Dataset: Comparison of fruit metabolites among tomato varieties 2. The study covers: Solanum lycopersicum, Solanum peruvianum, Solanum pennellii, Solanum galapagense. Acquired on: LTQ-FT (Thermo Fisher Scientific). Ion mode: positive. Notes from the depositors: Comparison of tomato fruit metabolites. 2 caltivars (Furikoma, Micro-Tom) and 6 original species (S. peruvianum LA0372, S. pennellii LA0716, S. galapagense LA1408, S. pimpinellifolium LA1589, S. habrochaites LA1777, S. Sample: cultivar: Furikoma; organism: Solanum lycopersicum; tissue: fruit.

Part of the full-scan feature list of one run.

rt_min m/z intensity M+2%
3.48 641.275 5.2e3 -
3.54 609.863 2.5e3 -
3.57 267.952 5.3e4 -
3.57 265.954 5.1e4 -
3.57 818.921 3.9e4 -
3.57 553.264 2.3e4 -
3.57 1114.565 1.1e4 -
3.57 539.615 9.6e3 -
3.57 1361.272 9.5e3 -
3.57 611.278 8.5e3 -
3.57 359.750 7.8e3 -
3.63 610.316 2.9e3 -
3.66 558.924 8.0e3 -
3.66 1080.554 4.3e3 -
3.66 265.951 3.6e3 -
3.69 821.420 5.3e3 -
3.69 307.991 3.8e3 -
3.75 313.993 9.9e3 -
3.75 359.748 8.0e3 -
3.75 1140.664 7.9e3 -
3.75 1119.747 6.1e3 -
3.75 1123.641 5.8e3 -
3.75 810.468 3.6e3 -
3.78 415.199 8.0e3 -
3.81 610.263 6.7e3 -
3.87 311.002 3.6e4 -
3.87 1080.573 5.9e3 -
3.87 835.417 5.2e3 -
3.90 1118.749 9.1e3 -
3.90 821.916 5.7e3 -
3.93 810.883 2.9e4 -
3.93 553.252 7.5e3 -
3.93 359.741 5.6e3 -
3.96 1217.560 2.5e4 -
3.96 553.597 1.8e4 -
3.96 1361.764 9.0e3 -
4.02 607.271 7.7e3 -
4.02 812.923 4.4e3 -
4.05 810.379 3.3e4 -
4.05 1102.703 3.1e4 -
4.05 269.949 1.2e4 -
4.05 312.999 1.2e4 -
4.05 313.993 1.1e4 -
4.05 612.290 7.4e3 -
4.05 359.750 7.0e3 -
4.05 309.001 6.5e3 -
4.05 579.272 6.1e3 -
4.05 818.895 3.7e3 -
4.08 553.935 8.6e3 -
4.11 265.955 4.3e4 -
4.11 235.183 1.5e4 -
4.11 1218.565 1.4e4 -
4.15 553.602 1.7e4 -
4.15 269.813 5.9e3 -
4.18 265.955 3.6e4 -
4.18 380.033 1.3e4 -
4.18 553.588 3.9e3 -
4.21 810.435 2.4e4 -
4.21 539.617 7.7e3 -
4.21 1361.264 7.5e3 -
4.21 359.748 7.1e3 -
4.21 267.948 6.1e3 -
4.21 811.890 4.8e3 -
4.23 312.000 4.2e3 -
4.27 309.987 3.3e3 -
4.30 378.031 6.7e3 -
4.33 570.316 2.8e3 -
4.38 553.268 2.2e4 -
4.45 313.993 1.1e4 -
4.45 610.263 8.1e3 -
4.47 267.952 5.1e4 -
4.47 1101.701 4.9e4 -
4.47 376.040 4.5e4 -
4.47 1217.563 1.9e4 -
4.47 1080.568 5.5e3 -
4.47 553.588 4.3e3 -
4.47 610.244 3.1e3 -
4.47 1218.510 2.9e3 -
4.53 810.346 6.9e3 -
4.63 811.389 1.0e4 -
4.63 810.470 3.9e3 -
4.63 307.991 3.2e3 -
4.65 829.395 2.5e4 -
4.65 269.949 1.4e4 -
4.65 553.252 1.1e4 -
4.65 415.450 1.0e4 -
4.65 1114.575 8.5e3 -
4.65 625.281 8.1e3 -
4.65 269.808 6.2e3 -
4.65 811.454 4.9e3 -
4.68 553.599 2.6e4 -
4.68 311.992 1.5e4 -
4.68 821.414 9.2e3 -
4.68 548.275 5.0e3 -
4.74 830.404 7.0e3 -
4.80 810.885 2.5e4 -
4.80 1114.555 7.9e3 -
4.80 843.461 5.5e3 -
4.80 1217.509 3.3e3 -
4.83 266.958 4.5e3 -
4.83 818.396 3.6e3 -
4.86 539.625 7.7e3 -
4.89 310.009 2.2e3 -
4.92 612.293 7.6e3 -
4.95 309.988 3.3e3 -
5.01 267.951 4.8e4 -
5.01 818.920 4.2e4 -
5.01 553.264 2.5e4 -
5.01 1139.660 1.1e4 -
5.01 539.616 7.7e3 -
5.01 1125.701 6.8e3 -
5.01 269.809 6.7e3 -
5.01 821.915 5.6e3 -
5.04 1118.735 1.1e4 -
5.04 1361.757 7.0e3 -
5.04 1102.665 6.6e3 -
5.04 570.818 3.0e3 -
5.07 379.040 7.6e3 -
5.07 835.418 6.1e3 -
5.07 608.271 2.8e3 -
5.09 843.461 4.2e3 -
5.15 579.272 5.7e3 -
5.18 308.009 2.8e3 -
5.24 570.327 2.7e4 -
5.24 1103.716 1.2e4 -
5.24 540.949 1.2e4 -
5.24 1101.661 1.2e4 -
5.24 415.199 1.1e4 -
5.24 1361.267 1.1e4 -
5.24 553.253 1.1e4 -
5.24 269.813 1.0e4 -
5.24 359.750 9.7e3 -
5.24 359.744 9.0e3 -
5.24 539.625 8.3e3 -
5.24 1115.571 8.0e3 -
5.24 376.034 6.6e3 -
5.24 578.314 6.3e3 -
5.24 265.951 6.2e3 -
5.27 1361.776 4.9e3 -
5.30 1123.704 2.0e4 -
5.30 1218.589 1.1e4 -
5.36 812.434 2.0e4 -
5.36 1101.690 7.0e3 -
5.36 415.449 5.9e3 -
5.42 553.264 2.0e4 -
5.45 810.471 3.4e3 -
5.48 558.926 4.6e3 -
5.51 1124.703 1.5e4 -
5.51 1217.506 3.6e3 -
5.51 610.317 2.8e3 -
5.54 609.260 2.2e4 -
5.54 1102.692 4.2e3 -
5.54 1217.546 2.5e3 -
5.57 1101.722 3.2e4 -
5.57 818.928 3.0e4 -
5.57 553.268 2.5e4 -
5.57 1103.728 5.2e3 -
5.60 265.955 4.5e4 -
5.60 415.199 1.6e4 -
5.60 811.390 1.2e4 -
5.60 830.399 1.0e4 -
5.60 1114.570 7.1e3 -
5.60 612.293 6.0e3 -
5.60 269.812 5.9e3 -
5.60 539.612 5.9e3 -
5.60 818.991 3.6e3 -
5.62 267.951 5.8e4 -
5.62 1217.580 1.6e4 -
5.62 1119.740 9.4e3 -
5.62 1361.794 5.9e3 -
5.66 821.415 6.8e3 -
5.72 1118.743 9.6e3 -
5.72 313.993 9.3e3 -
5.72 811.905 8.3e3 -
5.72 1139.654 8.0e3 -
5.72 376.035 7.4e3 -
5.72 1115.575 6.7e3 -
5.72 378.031 6.7e3 -
5.72 359.748 6.4e3 -
5.72 641.276 4.1e3 -
5.75 269.949 9.5e3 -
5.75 1219.587 4.7e3 -
5.78 309.006 3.0e4 -
5.80 540.616 7.4e3 -
5.83 376.042 3.2e4 -
5.89 265.957 2.4e4 -
5.92 610.262 7.5e3 -
5.92 539.598 3.7e3 -
5.96 625.281 5.7e3 -
5.96 1102.663 4.3e3 -
5.98 579.272 3.2e3 -
6.04 1080.897 6.2e3 -
6.07 309.005 4.9e4 93
6.07 1115.059 1.1e4 -
6.11 540.948 1.4e4 -
6.11 539.617 1.3e4 -
6.11 1103.715 1.3e4 -
6.11 609.241 1.2e4 -
6.11 810.345 1.2e4 -
6.11 269.809 1.0e4 -
6.11 553.587 5.5e3 -
6.11 608.271 4.8e3 -
6.20 361.134 4.0e4 -
6.20 385.171 2.4e4 -
6.23 811.274 4.9e4 -
6.23 505.169 2.5e4 -
6.25 325.122 4.5e4 -
6.25 376.034 2.7e4 -
6.25 525.123 2.4e4 -
6.25 363.069 2.4e4 -
6.25 705.187 2.3e4 -
6.25 284.080 2.1e4 -
6.25 307.103 1.9e4 -
6.28 378.030 2.1e4 -
6.28 687.176 1.7e4 -
6.31 219.026 3.9e4 -
6.31 487.173 1.6e4 -
6.34 377.042 3.0e4 -
6.34 279.048 2.2e4 -
6.34 667.214 9.1e3 -
6.37 446.186 2.0e4 -
6.39 249.206 4.0e4 -
6.39 379.039 3.6e4 -
6.39 441.101 2.6e4 -
6.42 476.161 2.3e4 -
6.42 381.036 1.4e4 -
6.45 157.097 5.3e4 -
6.45 783.215 3.6e4 -
6.45 723.181 2.1e4 -
6.48 1065.309 4.6e4 -
6.48 364.269 4.5e4 -
6.48 618.234 3.9e4 -
6.48 832.292 3.2e4 -
6.48 251.076 2.3e4 -
6.48 324.207 1.3e4 -
6.51 1142.415 5.5e4 -
6.51 523.186 5.1e4 -
6.51 847.291 4.5e4 -
6.54 1369.468 5.7e4 -
6.54 1198.410 3.2e4 -
6.54 1027.327 2.6e4 -
6.54 339.114 2.6e4 -
6.54 376.032 1.6e4 -
6.54 685.252 1.2e4 -
6.57 501.167 4.1e4 -
6.57 504.192 4.0e4 -
6.57 381.084 1.4e4 -
6.60 702.265 5.7e4 -
6.62 249.206 4.7e4 -
6.62 324.059 3.7e4 -
6.62 205.118 2.9e4 -
6.62 981.472 2.0e4 -
6.65 515.082 2.2e4 -
6.65 441.100 1.8e4 -
6.65 951.394 1.1e4 -
6.68 428.036 4.4e4 -
6.68 770.152 3.8e4 -
6.68 361.153 8.8e3 -
6.74 543.132 5.0e4 -
6.74 522.203 3.2e4 -
6.74 295.102 1.5e4 -
6.74 829.281 1.3e4 -
6.77 428.037 4.2e4 -
6.77 294.264 2.4e4 -
6.77 810.397 2.4e4 -
6.77 324.207 1.6e4 -
6.79 249.206 4.9e4 -
6.79 263.016 1.8e4 -
6.79 540.612 1.3e4 -
6.79 195.088 1.2e4 -
6.82 263.087 2.2e4 -
6.86 810.900 2.0e4 -
6.86 1027.382 1.8e4 -
6.86 811.918 1.7e4 -
6.88 380.027 1.4e4 -
6.93 325.043 5.5e4 -
6.93 364.065 4.9e4 -
6.93 540.097 3.7e4 -
6.95 376.033 2.9e4 -
6.95 380.036 1.0e4 -
7.00 382.028 1.2e4 -
7.03 339.155 2.7e4 -
7.08 115.087 1.9e4 -
7.14 810.372 1.5e4 -
7.14 610.260 6.6e3 -
7.17 818.409 1.8e4 -
7.17 378.029 1.4e4 -
7.22 294.263 2.3e4 -
7.22 810.873 1.5e4 -
7.25 377.041 5.1e4 -
7.28 195.086 7.8e3 -
7.28 287.161 7.6e3 -
7.31 811.915 2.1e4 -
7.31 325.112 1.2e4 -
7.31 286.097 6.2e3 -
7.33 150.058 3.9e4 -
7.33 391.283 1.1e4 -
7.36 1102.696 3.9e4 -
7.36 191.085 2.6e4 -
7.38 245.076 4.6e4 -
7.38 266.232 1.6e4 -
7.38 195.087 1.6e4 -
7.38 115.087 1.5e4 -
7.38 380.036 6.4e3 -
7.41 540.945 1.2e4 -
7.44 379.038 4.6e4 -
7.46 342.085 4.7e4 -
7.46 398.256 2.1e4 -
7.46 1103.699 1.6e4 -
7.49 609.289 1.9e4 -
7.52 294.263 1.5e4 -
7.52 309.997 1.3e4 -
7.58 810.397 1.7e4 -
7.58 907.428 1.6e4 -
7.58 619.056 1.5e4 -
7.58 198.185 1.4e4 -
7.58 324.207 1.2e4 -
7.60 249.206 5.5e4 -
7.60 409.019 4.7e4 -
7.60 438.980 3.9e4 -
7.60 308.021 1.5e4 -
7.60 823.033 1.2e4 -
7.63 402.087 4.8e4 -
7.66 193.034 3.6e4 -
7.69 225.060 8.2e3 -
7.72 207.159 1.6e4 -
7.72 198.185 1.5e4 -
7.72 599.057 1.2e4 -
7.72 788.088 1.0e4 -
7.74 402.088 5.7e4 -
7.74 500.047 3.3e4 -
7.74 404.536 9.4e3 -
7.77 769.114 3.8e4 -
7.77 801.306 2.0e4 -
7.77 1153.667 1.4e4 -
7.77 1249.179 1.3e4 -
7.77 380.041 3.8e3 -
7.80 385.061 6.0e4 -
7.80 1101.693 5.3e4 -
7.80 596.061 2.8e4 -
7.80 437.103 2.2e4 -
7.80 786.141 1.4e4 -
7.80 437.972 1.2e4 -
7.80 1101.661 9.7e3 -
7.80 588.072 7.8e3 -
7.80 204.086 7.3e3 -
7.80 423.007 7.2e3 -
7.83 404.034 3.5e4 -
7.83 631.007 2.7e4 -
7.83 604.620 7.7e3 -
7.86 381.035 1.5e4 -
7.86 500.549 1.2e4 -
7.86 604.047 1.1e4 -
7.86 410.022 1.0e4 -
7.86 791.083 9.5e3 -
7.86 407.031 7.9e3 -
7.89 1153.166 1.8e4 -
7.89 407.043 1.4e4 -
7.89 1098.955 9.0e3 -
7.89 325.113 8.6e3 -
7.92 193.034 5.7e4 -
7.92 700.060 1.2e4 -
7.95 601.046 2.7e4 -
7.95 238.092 1.0e4 -
7.95 250.209 7.1e3 -
7.95 245.073 5.6e3 -
7.98 245.077 3.5e4 -
7.98 577.088 1.9e4 -
7.98 195.088 1.2e4 -
7.98 391.284 1.1e4 -
7.98 385.056 5.7e3 -
8.00 193.034 4.8e4 -
8.00 500.549 9.7e3 -
8.00 207.160 8.6e3 -
8.00 439.984 5.6e3 -
8.00 215.016 4.8e3 -
8.03 266.232 1.2e4 -
8.03 540.604 4.2e3 -
8.06 409.019 5.0e4 -
8.06 245.077 3.2e4 -
8.06 324.207 1.4e4 -
8.09 906.929 2.4e4 -
8.09 404.035 2.2e4 -
8.09 437.104 1.4e4 -
8.09 163.060 9.5e3 -
8.12 625.276 6.2e3 -
8.15 409.019 4.8e4 -
8.15 407.043 9.5e3 -
8.15 329.007 7.6e3 -
8.15 380.041 5.8e3 -
8.18 266.232 1.4e4 -
8.18 391.284 7.6e3 -
8.18 1495.767 7.5e3 -
8.18 409.025 3.8e3 -
8.21 308.091 3.0e4 -
8.21 378.040 2.1e4 -
8.21 204.087 1.1e4 -
8.21 438.974 9.3e3 -
8.21 235.175 4.8e3 -
8.21 286.100 4.5e3 -
